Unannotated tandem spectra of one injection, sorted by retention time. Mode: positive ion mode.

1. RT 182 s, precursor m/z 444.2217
85.027/2.76
110.074/2.63
133.065/3.59
159.081/2.63
200.058/2.51
226.144/3.68
253.084/2.34
268.146/2.55
268.191/55.27
269.191/8.23
358.067/2.51
441.786/3.80
442.291/4.22
444.222/100.00

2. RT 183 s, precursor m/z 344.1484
99.044/13.51
121.064/21.29
184.049/14.87
184.993/17.57
186.925/14.87
225.088/14.18
281.105/20.61
283.075/16.21
301.103/100.00
302.107/52.05
313.103/23.32
325.178/15.20
342.191/19.59
344.151/70.26

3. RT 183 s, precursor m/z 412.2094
104.107/32.28
157.020/5.24
166.053/5.73
168.021/4.99
184.073/88.33
218.130/4.99
229.142/17.30
239.171/5.73
240.022/4.87
258.105/5.85
345.015/5.11
378.969/6.21
395.109/5.24
412.212/100.00

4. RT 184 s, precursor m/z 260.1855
85.028/65.87
100.085/9.41
123.116/12.47
148.985/8.23
174.970/9.88
189.127/8.23
194.957/10.59
199.095/9.17
201.108/16.47
202.112/8.94
209.792/12.24
227.055/8.47
258.030/11.29
260.188/100.00

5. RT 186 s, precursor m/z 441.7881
81.069/12.17
84.043/15.08
110.073/19.84
163.011/13.49
191.113/12.70
195.084/15.34
216.123/29.37
218.883/10.58
255.153/11.64
259.840/15.87
269.099/11.38
334.728/24.07
370.038/12.70
441.789/100.00

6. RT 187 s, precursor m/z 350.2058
81.070/17.48
84.077/16.97
123.113/31.10
143.095/26.49
159.064/36.25
181.086/14.39
202.107/30.08
216.127/29.30
243.149/56.30
245.149/14.65
250.156/30.32
263.050/13.11
305.039/19.02
350.204/100.00

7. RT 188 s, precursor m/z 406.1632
148.050/3.49
182.056/37.11
192.074/3.43
194.056/3.19
205.104/6.20
210.086/62.60
211.093/3.98
250.994/3.07
279.932/3.43
289.736/3.19
339.212/3.31
343.139/3.07
404.147/4.16
406.164/100.00

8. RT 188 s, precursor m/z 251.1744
84.958/12.14
86.096/63.33
88.074/16.36
101.061/12.14
105.071/12.40
123.040/12.14
145.046/10.03
170.966/9.23
171.123/9.50
180.100/12.67
204.042/11.35
233.162/18.20
234.145/16.36
251.177/100.00

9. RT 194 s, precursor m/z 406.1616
136.050/4.35
148.050/10.91
149.049/4.48
164.045/13.24
166.059/7.17
176.082/18.58
192.074/16.55
194.090/8.83
205.109/20.36
209.081/4.72
210.087/31.76
372.125/10.24
404.149/29.81
406.161/100.00

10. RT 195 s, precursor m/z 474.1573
134.107/19.08
176.127/13.78
177.113/13.07
182.088/19.43
189.088/14.84
244.904/14.49
250.164/16.96
298.102/14.84
329.206/17.66
331.110/14.14
335.899/16.96
344.156/15.20
390.800/18.37
474.156/100.00

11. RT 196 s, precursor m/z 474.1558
157.102/16.47
159.101/17.26
159.111/19.21
161.064/22.35
206.081/15.69
250.163/42.36
279.129/16.08
285.190/16.86
298.127/26.27
300.141/18.43
301.137/16.08
317.224/15.30
402.156/16.86
474.159/100.00

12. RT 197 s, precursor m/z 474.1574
156.078/25.66
161.057/25.22
192.889/26.54
241.093/17.26
292.837/19.91
295.152/17.26
321.218/22.57
343.119/21.68
345.003/18.14
385.072/16.37
391.057/17.70
469.826/21.24
471.132/15.93
474.162/100.00

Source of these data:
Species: Homo sapiens
Acquired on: maXis 4G
Preparation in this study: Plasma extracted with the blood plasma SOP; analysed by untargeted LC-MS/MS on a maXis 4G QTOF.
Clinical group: healthy
Material: blood plasma
Dataset: Nobel twin study blood plasma
